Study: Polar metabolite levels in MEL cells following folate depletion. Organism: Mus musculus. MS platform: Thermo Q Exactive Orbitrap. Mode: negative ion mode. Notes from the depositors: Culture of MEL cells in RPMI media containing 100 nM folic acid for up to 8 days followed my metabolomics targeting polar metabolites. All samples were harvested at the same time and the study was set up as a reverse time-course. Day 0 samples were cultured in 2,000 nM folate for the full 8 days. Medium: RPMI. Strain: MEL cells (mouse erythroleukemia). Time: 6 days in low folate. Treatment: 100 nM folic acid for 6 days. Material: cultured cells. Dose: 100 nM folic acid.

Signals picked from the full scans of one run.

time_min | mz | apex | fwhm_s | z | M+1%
8.00 | 188.940 | 6.3e4 | 65 | - | -
8.00 | 830.101 | 5.9e4 | 14 | - | -
8.00 | 259.005 | 5.7e4 | 12 | - | -
8.00 | 423.042 | 5.3e4 | 25 | - | -
8.00 | 151.997 | 5.1e4 | 23 | - | -
8.00 | 159.067 | 4.7e4 | 12 | - | -
8.00 | 378.135 | 4.6e4 | 9 | - | -
8.00 | 250.948 | 4.1e4 | 46 | - | -
8.00 | 248.974 | 3.8e4 | 28 | - | -
8.00 | 156.067 | 3.6e4 | 21 | - | -
8.00 | 125.036 | 3.6e4 | 32 | - | -
8.00 | 199.098 | 3.3e4 | 14 | - | -
8.00 | 112.999 | 3.3e4 | 14 | - | -
8.00 | 129.068 | 2.9e4 | 25 | - | -
8.00 | 215.057 | 2.7e4 | 9 | - | -
8.04 | 76.970 | 3.8e5 | 55 | - | -
8.04 | 264.055 | 2.5e5 | 16 | 1 | 11
8.04 | 364.120 | 7.8e4 | 12 | - | -
8.04 | 399.101 | 6.9e4 | 23 | - | -
8.04 | 134.047 | 5.7e4 | 21 | - | -
8.04 | 94.978 | 5.4e4 | 9 | - | -
8.04 | 127.898 | 4.0e4 | 12 | - | -
8.04 | 227.093 | 3.6e4 | 9 | - | -
8.04 | 140.072 | 3.4e4 | 14 | - | -
8.04 | 140.036 | 3.3e4 | 21 | - | -
8.04 | 403.063 | 2.5e4 | 9 | - | -
8.08 | 262.094 | 1.3e5 | 16 | - | -
8.08 | 130.051 | 1.3e5 | 25 | - | -
8.08 | 383.116 | 1.2e5 | 16 | - | -
8.08 | 80.965 | 7.8e4 | 76 | - | -
8.08 | 87.020 | 7.1e4 | 19 | - | -
8.08 | 131.072 | 4.7e4 | 28 | - | -
8.08 | 253.093 | 4.2e4 | 12 | - | -
8.08 | 220.066 | 4.1e4 | 9 | - | -
8.08 | 184.969 | 3.4e4 | 14 | - | -
8.08 | 194.906 | 3.4e4 | 16 | - | -
8.08 | 365.056 | 3.2e4 | 9 | - | -
8.08 | 485.205 | 2.8e4 | 14 | - | -
8.08 | 274.982 | 2.8e4 | 12 | - | -
8.12 | 250.094 | 1.2e5 | 16 | - | -
8.12 | 156.944 | 1.1e5 | 53 | - | -
8.12 | 168.051 | 4.4e4 | 48 | - | -
8.12 | 135.046 | 4.0e4 | 28 | - | -
8.12 | 213.187 | 3.5e4 | 14 | - | -
8.12 | 100.988 | 3.4e4 | 9 | - | -
8.12 | 146.025 | 3.4e4 | 14 | - | -
8.12 | 217.047 | 2.9e4 | 14 | - | -
8.12 | 118.051 | 2.8e4 | 12 | - | -
8.12 | 312.009 | 2.8e4 | 9 | - | -
8.12 | 237.077 | 2.6e4 | 12 | - | -
8.15 | 116.929 | 6.8e4 | 67 | - | -
8.15 | 166.997 | 6.4e4 | 58 | - | -
8.15 | 118.023 | 4.7e4 | 32 | - | -
8.15 | 155.072 | 3.7e4 | 19 | - | -
8.15 | 123.057 | 3.4e4 | 12 | - | -
8.15 | 158.083 | 3.4e4 | 9 | - | -
8.15 | 128.971 | 3.2e4 | 35 | - | -
8.15 | 237.009 | 3.1e4 | 16 | - | -
8.15 | 503.197 | 2.7e4 | 42 | - | -
8.15 | 179.057 | 2.4e4 | 14 | - | -
8.19 | 171.078 | 9.3e4 | 16 | - | -
8.19 | 191.029 | 8.4e4 | 9 | - | -
8.19 | 293.035 | 3.5e4 | 9 | - | -
8.19 | 137.987 | 3.4e4 | 28 | - | -
8.19 | 269.213 | 3.2e4 | 12 | - | -
8.19 | 249.150 | 3.1e4 | 9 | - | -
8.19 | 242.115 | 3.1e4 | 12 | - | -
8.23 | 96.985 | 8.9e4 | 71 | - | -
8.23 | 143.035 | 5.8e4 | 25 | - | -
8.23 | 170.053 | 4.4e4 | 14 | - | -
8.23 | 419.069 | 3.6e4 | 14 | - | -
8.23 | 371.976 | 3.3e4 | 12 | - | -
8.23 | 118.999 | 2.7e4 | 9 | - | -
8.23 | 127.052 | 2.5e4 | 12 | - | -
8.27 | 116.960 | 3.2e5 | 76 | - | -
8.27 | 164.039 | 2.0e5 | 14 | - | -
8.27 | 380.048 | 9.5e4 | 30 | - | -
8.27 | 243.063 | 9.0e4 | 16 | - | -
8.27 | 245.115 | 8.4e4 | 18 | - | -
8.27 | 387.019 | 7.9e4 | 23 | - | -
8.27 | 191.011 | 7.3e4 | 9 | - | -
8.27 | 74.994 | 7.0e4 | 51 | - | -
8.27 | 94.984 | 5.6e4 | 21 | - | -
8.27 | 321.014 | 4.9e4 | 9 | - | -
8.27 | 131.018 | 4.8e4 | 32 | - | -
8.27 | 231.013 | 4.2e4 | 19 | - | -
8.27 | 163.062 | 4.0e4 | 23 | - | -
8.27 | 109.041 | 3.8e4 | 12 | - | -
8.27 | 156.067 | 3.5e4 | 12 | - | -
8.27 | 319.032 | 3.2e4 | 12 | - | -
8.27 | 201.078 | 2.9e4 | 19 | - | -
8.27 | 228.206 | 2.8e4 | 16 | - | -
8.31 | 321.047 | 3.1e5 | 69 | - | -
8.31 | 173.958 | 6.4e4 | 44 | - | -
8.31 | 399.043 | 5.4e4 | 23 | - | -
8.31 | 164.981 | 5.4e4 | 16 | - | -
8.31 | 250.987 | 5.0e4 | 23 | - | -
8.31 | 369.009 | 4.6e4 | 23 | - | -
8.31 | 201.052 | 4.3e4 | 19 | - | -
8.31 | 113.036 | 4.2e4 | 23 | - | -
8.31 | 389.054 | 3.8e4 | 14 | - | -
8.31 | 168.955 | 3.8e4 | 21 | - | -
8.31 | 170.083 | 3.1e4 | 12 | - | -
8.35 | 90.972 | 3.7e5 | 37 | - | -
8.35 | 133.015 | 3.2e5 | 23 | - | -
8.35 | 277.105 | 3.2e5 | 14 | - | -
8.35 | 172.002 | 2.3e5 | 21 | - | -
8.35 | 170.994 | 1.4e5 | 21 | - | -
8.35 | 337.042 | 1.2e5 | 25 | - | -
8.35 | 325.042 | 1.2e5 | 16 | - | -
8.35 | 128.983 | 1.1e5 | 14 | - | -
8.35 | 88.988 | 1.0e5 | 25 | - | -
8.35 | 378.099 | 9.2e4 | 12 | - | -
8.35 | 190.008 | 8.1e4 | 58 | - | -
8.35 | 91.022 | 5.5e4 | 60 | - | -
8.35 | 167.058 | 5.2e4 | 71 | - | -
8.35 | 257.968 | 4.7e4 | 14 | - | -
8.35 | 112.004 | 4.0e4 | 49 | - | -
8.35 | 274.021 | 3.9e4 | 9 | - | -
8.35 | 353.038 | 3.7e4 | 9 | - | -
8.35 | 236.106 | 3.4e4 | 9 | - | -
8.35 | 159.067 | 3.4e4 | 9 | - | -
8.35 | 197.958 | 2.7e4 | 14 | - | -
8.39 | 403.030 | 5.0e5 | 12 | 1 | 9
8.39 | 401.059 | 4.9e5 | 81 | 1 | 17
8.39 | 355.053 | 4.7e5 | 18 | - | -
8.39 | 95.980 | 3.9e5 | 23 | - | -
8.39 | 96.978 | 2.7e5 | 16 | - | -
8.39 | 305.046 | 2.4e5 | 25 | - | -
8.39 | 195.052 | 1.8e5 | 14 | - | -
8.39 | 257.042 | 1.5e5 | 14 | - | -
8.39 | 164.029 | 1.2e5 | 18 | - | -
8.39 | 204.999 | 1.2e5 | 14 | - | -
8.39 | 379.017 | 1.1e5 | 23 | - | -
8.39 | 78.959 | 6.1e4 | 9 | - | -
8.39 | 188.546 | 6.1e4 | 9 | - | -
8.39 | 202.073 | 5.9e4 | 9 | - | -
8.39 | 244.999 | 5.6e4 | 12 | - | -
8.39 | 407.064 | 5.5e4 | 9 | - | -
8.39 | 243.028 | 5.1e4 | 19 | - | -
8.39 | 140.966 | 5.0e4 | 19 | - | -
8.39 | 449.070 | 4.6e4 | 9 | - | -
8.39 | 342.078 | 4.3e4 | 12 | - | -
8.39 | 205.037 | 3.9e4 | 14 | - | -
8.42 | 267.026 | 2.6e5 | 12 | - | -
8.42 | 437.072 | 1.6e5 | 12 | - | -
8.42 | 363.039 | 1.4e5 | 21 | - | -
8.42 | 232.984 | 1.2e5 | 12 | - | -
8.42 | 401.014 | 1.1e5 | 9 | - | -
8.42 | 125.900 | 1.0e5 | 12 | - | -
8.42 | 134.047 | 6.0e4 | 23 | - | -
8.42 | 122.025 | 4.3e4 | 16 | - | -
8.42 | 112.936 | 4.0e4 | 55 | - | -
8.42 | 129.039 | 3.1e4 | 21 | - | -
8.42 | 513.077 | 2.5e4 | 7 | - | -
8.46 | 357.069 | 5.1e5 | 14 | - | -
8.46 | 334.047 | 4.9e5 | 12 | - | -
8.46 | 365.054 | 4.1e5 | 12 | - | -
8.46 | 353.054 | 3.7e5 | 14 | - | -
8.46 | 308.068 | 2.8e5 | 9 | - | -
8.46 | 157.012 | 1.5e5 | 12 | - | -
8.46 | 339.075 | 1.5e5 | 9 | - | -
8.46 | 181.072 | 1.5e5 | 14 | - | -
8.46 | 232.925 | 1.4e5 | 37 | - | -
8.46 | 350.055 | 1.1e5 | 12 | - | -
8.46 | 269.015 | 9.8e4 | 14 | - | -
8.46 | 306.052 | 9.1e4 | 9 | - | -
8.46 | 84.046 | 7.2e4 | 9 | - | -
8.46 | 204.016 | 7.0e4 | 23 | - | -
8.46 | 403.064 | 6.6e4 | 12 | - | -
8.46 | 187.023 | 5.0e4 | 9 | - | -
8.50 | 307.049 | 4.0e5 | 12 | - | -
8.50 | 352.071 | 2.2e5 | 12 | - | -
8.50 | 192.989 | 2.1e5 | 12 | - | -
8.50 | 352.058 | 1.2e5 | 9 | - | -
8.50 | 156.968 | 9.8e4 | 14 | - | -
8.50 | 317.033 | 9.7e4 | 14 | - | -
8.50 | 572.083 | 9.5e4 | 12 | - | -
8.50 | 356.057 | 6.9e4 | 16 | - | -
8.50 | 174.078 | 5.9e4 | 9 | - | -
8.54 | 200.021 | 3.8e5 | 66 | - | -
8.54 | 309.047 | 2.7e5 | 12 | - | -
8.54 | 334.060 | 1.9e5 | 14 | - | -
8.54 | 136.892 | 1.4e5 | 11 | - | -
8.54 | 254.051 | 1.0e5 | 14 | - | -
8.54 | 118.952 | 8.9e4 | 9 | - | -
8.54 | 333.063 | 7.0e4 | 9 | - | -
8.54 | 329.063 | 6.6e4 | 9 | - | -
8.58 | 134.895 | 4.6e5 | 32 | - | -
8.58 | 199.002 | 4.4e5 | 16 | - | -
8.58 | 169.834 | 2.0e5 | 7 | - | -
8.58 | 74.962 | 1.9e5 | 14 | - | -
8.58 | 166.976 | 1.6e5 | 12 | - | -
8.58 | 108.938 | 1.4e5 | 7 | - | -
8.58 | 113.992 | 1.3e5 | 9 | - | -
8.62 | 239.004 | 3.2e5 | 16 | - | -
8.62 | 226.981 | 2.8e5 | 16 | - | -
8.62 | 288.032 | 2.7e5 | 14 | - | -
8.62 | 332.917 | 2.2e5 | 11 | - | -
8.62 | 127.015 | 1.2e5 | 9 | - | -
8.65 | 242.008 | 4.8e5 | 18 | - | -
8.65 | 330.920 | 4.4e5 | 11 | - | -
8.65 | 246.058 | 4.2e5 | 25 | - | -
8.65 | 132.887 | 3.8e5 | 11 | - | -
8.65 | 168.837 | 3.6e5 | 20 | - | -
8.65 | 263.089 | 3.4e5 | 14 | - | -
8.65 | 313.005 | 2.5e5 | 16 | - | -
8.65 | 348.088 | 2.4e5 | 11 | - | -
8.65 | 320.093 | 2.3e5 | 16 | - | -
8.65 | 188.021 | 2.1e5 | 25 | - | -
8.65 | 152.884 | 2.0e5 | 11 | - | -
8.65 | 150.887 | 2.0e5 | 11 | - | -
8.65 | 312.909 | 2.0e5 | 14 | - | -
8.65 | 329.924 | 1.6e5 | 9 | - | -
8.65 | 172.026 | 1.5e5 | 11 | - | -
8.65 | 116.983 | 1.5e5 | 37 | - | -
8.65 | 145.062 | 1.5e5 | 14 | - | -
8.65 | 210.843 | 1.3e5 | 11 | - | -
8.65 | 128.983 | 9.2e4 | 21 | - | -
8.65 | 162.041 | 8.7e4 | 14 | - | -
8.65 | 160.025 | 8.3e4 | 14 | - | -
8.69 | 144.870 | 4.2e5 | 16 | - | -
8.69 | 198.955 | 3.6e5 | 16 | - | -
8.69 | 252.942 | 3.0e5 | 14 | - | -
8.69 | 96.922 | 3.0e5 | 18 | - | -
8.69 | 110.899 | 2.4e5 | 16 | - | -
8.69 | 126.904 | 2.1e5 | 20 | - | -
8.69 | 274.178 | 2.1e5 | 11 | - | -
8.69 | 210.991 | 1.9e5 | 18 | - | -
8.69 | 148.864 | 1.6e5 | 9 | - | -
8.69 | 248.055 | 1.6e5 | 14 | - | -
8.69 | 166.015 | 1.4e5 | 20 | - | -
8.69 | 358.127 | 1.4e5 | 9 | - | -
8.69 | 132.955 | 1.4e5 | 18 | - | -
8.69 | 110.926 | 1.3e5 | 20 | - | -
8.69 | 282.034 | 1.2e5 | 9 | - | -
8.73 | 286.913 | 4.3e5 | 9 | - | -
8.73 | 145.008 | 3.6e5 | 11 | - | -
8.73 | 328.062 | 3.2e5 | 27 | - | -
8.73 | 145.019 | 2.8e5 | 11 | - | -
8.73 | 172.831 | 2.7e5 | 20 | - | -
8.73 | 321.005 | 2.2e5 | 14 | - | -
8.73 | 209.935 | 2.0e5 | 11 | - | -
8.73 | 288.910 | 2.0e5 | 9 | - | -
8.73 | 254.939 | 1.6e5 | 9 | - | -
8.73 | 217.017 | 1.6e5 | 18 | - | -
8.73 | 361.008 | 1.5e5 | 9 | - | -
8.73 | 146.046 | 1.5e5 | 18 | - | -
8.73 | 99.970 | 1.5e5 | 20 | - | -
8.73 | 236.078 | 1.1e5 | 9 | - | -
8.77 | 196.986 | 4.4e5 | 14 | - | -
8.77 | 182.988 | 4.4e5 | 18 | - | -
8.77 | 283.031 | 4.0e5 | 14 | - | -
8.77 | 162.843 | 3.0e5 | 11 | - | -
8.77 | 120.013 | 2.0e5 | 16 | - | -
8.77 | 164.840 | 2.0e5 | 14 | - | -
8.77 | 183.007 | 2.0e5 | 18 | - | -
8.77 | 409.045 | 1.8e5 | 97 | - | -
8.77 | 134.046 | 1.8e5 | 16 | - | -
8.77 | 407.991 | 1.6e5 | 14 | - | -
8.77 | 241.060 | 1.3e5 | 11 | - | -
8.77 | 208.047 | 1.2e5 | 101 | - | -
8.81 | 70.946 | 4.3e5 | 14 | - | -
8.81 | 103.004 | 3.8e5 | 37 | - | -
8.81 | 108.902 | 3.2e5 | 23 | - | -
8.81 | 152.996 | 3.2e5 | 32 | - | -
8.81 | 74.940 | 3.2e5 | 11 | - | -
8.81 | 227.111 | 2.9e5 | 25 | - | -
8.81 | 347.076 | 2.4e5 | 9 | - | -
8.81 | 225.995 | 2.4e5 | 14 | - | -
8.81 | 207.015 | 2.3e5 | 16 | - | -
8.81 | 227.089 | 2.3e5 | 18 | - | -
8.81 | 253.058 | 2.3e5 | 32 | - | -
8.81 | 210.034 | 2.1e5 | 25 | - | -
8.81 | 118.015 | 2.0e5 | 43 | - | -
8.81 | 329.153 | 1.7e5 | 14 | - | -
8.81 | 122.025 | 1.6e5 | 25 | - | -
8.81 | 409.988 | 1.3e5 | 11 | - | -
8.84 | 247.005 | 4.0e5 | 25 | - | -
8.84 | 112.012 | 3.5e5 | 30 | - | -
8.84 | 103.999 | 3.3e5 | 36 | - | -
8.84 | 130.958 | 3.3e5 | 23 | - | -
8.84 | 208.002 | 3.1e5 | 11 | - | -
8.84 | 168.013 | 3.0e5 | 11 | - | -
8.84 | 154.028 | 2.8e5 | 9 | - | -
8.84 | 124.988 | 2.7e5 | 23 | - | -
8.84 | 75.009 | 2.6e5 | 55 | - | -
8.84 | 366.111 | 2.4e5 | 20 | - | -
8.84 | 172.026 | 2.2e5 | 14 | - | -
8.84 | 207.034 | 2.1e5 | 11 | - | -
8.84 | 130.999 | 1.8e5 | 48 | - | -
8.84 | 142.051 | 1.6e5 | 39 | - | -
8.84 | 158.083 | 1.5e5 | 11 | - | -
8.84 | 152.989 | 1.2e5 | 18 | - | -
8.84 | 253.024 | 1.2e5 | 14 | - | -
8.84 | 228.879 | 1.2e5 | 16 | - | -
8.84 | 100.971 | 7.8e4 | 9 | - | -
8.88 | 112.986 | 4.2e5 | 29 | - | -
8.88 | 378.099 | 3.9e5 | 14 | - | -
8.88 | 352.029 | 3.8e5 | 14 | - | -
8.88 | 162.840 | 3.5e5 | 23 | - | -
8.88 | 160.842 | 3.3e5 | 11 | - | -
8.88 | 168.025 | 2.9e5 | 11 | - | -
8.88 | 82.954 | 2.0e5 | 20 | - | -
8.88 | 162.071 | 1.5e5 | 11 | - | -
8.88 | 136.892 | 1.4e5 | 16 | - | -
8.88 | 609.134 | 1.1e5 | 11 | - | -
8.88 | 154.999 | 1.0e5 | 27 | - | -
8.92 | 116.036 | 3.0e5 | 39 | - | -
8.92 | 136.863 | 2.6e5 | 52 | - | -
8.92 | 607.136 | 2.4e5 | 9 | - | -
8.92 | 806.285 | 2.1e5 | 11 | - | -
8.92 | 274.982 | 1.9e5 | 11 | - | -
8.92 | 396.047 | 1.5e5 | 7 | - | -
8.92 | 201.803 | 1.4e5 | 9 | - | -
8.92 | 331.073 | 1.1e5 | 18 | - | -
8.92 | 318.071 | 1.1e5 | 9 | - | -
8.92 | 300.086 | 1.0e5 | 9 | - | -
8.96 | 664.121 | 4.4e5 | 14 | 1 | 27
8.96 | 448.124 | 4.4e5 | 16 | - | -
8.96 | 766.115 | 4.3e5 | 16 | - | -
8.96 | 199.806 | 4.0e5 | 11 | - | -
8.96 | 110.025 | 3.7e5 | 29 | - | -
8.96 | 228.966 | 3.0e5 | 11 | - | -
8.96 | 513.200 | 3.0e5 | 7 | 1 | 19
8.96 | 125.001 | 2.9e5 | 11 | - | -
8.96 | 230.020 | 2.5e5 | 14 | - | -
8.96 | 181.028 | 2.1e5 | 11 | - | -
8.96 | 327.058 | 2.0e5 | 14 | - | -
8.96 | 323.080 | 1.9e5 | 27 | - | -
8.96 | 170.999 | 1.7e5 | 9 | - | -
8.96 | 78.959 | 1.5e5 | 11 | - | -
8.96 | 292.032 | 1.2e5 | 20 | - | -
8.96 | 74.962 | 1.2e5 | 16 | - | -
8.96 | 420.178 | 1.1e5 | 9 | - | -
8.96 | 282.093 | 1.1e5 | 9 | - | -
8.96 | 241.218 | 1.0e5 | 23 | - | -
8.96 | 230.963 | 9.8e4 | 11 | - | -
8.96 | 235.997 | 8.4e4 | 11 | - | -
8.96 | 152.036 | 7.2e4 | 14 | - | -
8.96 | 111.020 | 6.9e4 | 18 | - | -
8.96 | 506.083 | 3.5e4 | 14 | - | -
8.99 | 328.118 | 4.5e5 | 14 | - | -
8.99 | 430.114 | 3.8e5 | 11 | - | -
8.99 | 254.698 | 3.4e5 | 16 | 3 | 29
8.99 | 387.155 | 3.1e5 | 11 | - | -
8.99 | 241.073 | 2.7e5 | 11 | - | -
8.99 | 447.140 | 2.0e5 | 11 | - | -
8.99 | 302.102 | 1.9e5 | 9 | - | -
8.99 | 188.010 | 1.8e5 | 9 | - | -
8.99 | 411.166 | 1.8e5 | 9 | - | -
8.99 | 331.557 | 1.7e5 | 11 | - | -
8.99 | 466.135 | 1.6e5 | 14 | - | -
8.99 | 281.249 | 1.4e5 | 29 | - | -
8.99 | 442.127 | 1.3e5 | 9 | - | -
8.99 | 346.129 | 1.3e5 | 11 | - | -
8.99 | 575.201 | 1.3e5 | 9 | - | -
8.99 | 297.154 | 1.1e5 | 23 | - | -
8.99 | 115.077 | 1.0e5 | 18 | - | -
8.99 | 167.012 | 9.9e4 | 11 | - | -
8.99 | 340.079 | 9.7e4 | 9 | - | -
8.99 | 136.041 | 9.3e4 | 18 | - | -
8.99 | 138.020 | 9.2e4 | 18 | - | -
8.99 | 199.171 | 8.7e4 | 20 | - | -
8.99 | 131.048 | 8.3e4 | 11 | - | -
8.99 | 80.965 | 7.8e4 | 14 | - | -
8.99 | 511.103 | 7.8e4 | 9 | 2 | 73
8.99 | 299.102 | 6.8e4 | 9 | - | -
8.99 | 124.041 | 4.8e4 | 16 | - | -
9.03 | 353.091 | 4.4e5 | 11 | - | -
9.03 | 114.056 | 2.3e5 | 23 | - | -
9.03 | 386.124 | 1.9e5 | 14 | - | -
9.03 | 170.044 | 1.7e5 | 9 | - | -
9.03 | 227.202 | 1.7e5 | 25 | - | -
9.03 | 360.071 | 1.0e5 | 9 | - | -
9.03 | 157.087 | 7.7e4 | 18 | - | -
9.03 | 169.099 | 6.8e4 | 20 | - | -
9.03 | 101.061 | 6.7e4 | 11 | - | -
9.03 | 304.068 | 6.5e4 | 9 | - | -
9.03 | 102.028 | 6.2e4 | 18 | - | -
9.03 | 204.019 | 5.5e4 | 9 | - | -
9.07 | 310.115 | 4.0e5 | 11 | - | -
9.07 | 95.980 | 3.2e5 | 16 | - | -
9.07 | 357.069 | 2.5e5 | 11 | - | -
9.07 | 396.097 | 2.3e5 | 25 | - | -
9.07 | 378.087 | 1.8e5 | 27 | - | -
9.07 | 130.056 | 1.4e5 | 9 | - | -
9.07 | 144.031 | 1.3e5 | 20 | - | -
9.07 | 236.005 | 1.2e5 | 16 | - | -
9.07 | 294.180 | 9.6e4 | 16 | - | -
9.07 | 355.053 | 9.5e4 | 20 | - | -
9.07 | 112.041 | 8.7e4 | 16 | - | -
9.07 | 113.000 | 8.4e4 | 20 | - | -
9.07 | 352.094 | 8.0e4 | 14 | - | -
9.07 | 125.018 | 6.9e4 | 11 | - | -
9.07 | 368.110 | 6.8e4 | 9 | - | -
9.07 | 227.086 | 6.6e4 | 9 | - | -
9.07 | 97.030 | 3.7e4 | 11 | - | -
9.11 | 90.972 | 3.5e5 | 23 | - | -
9.11 | 92.048 | 2.5e5 | 16 | - | -
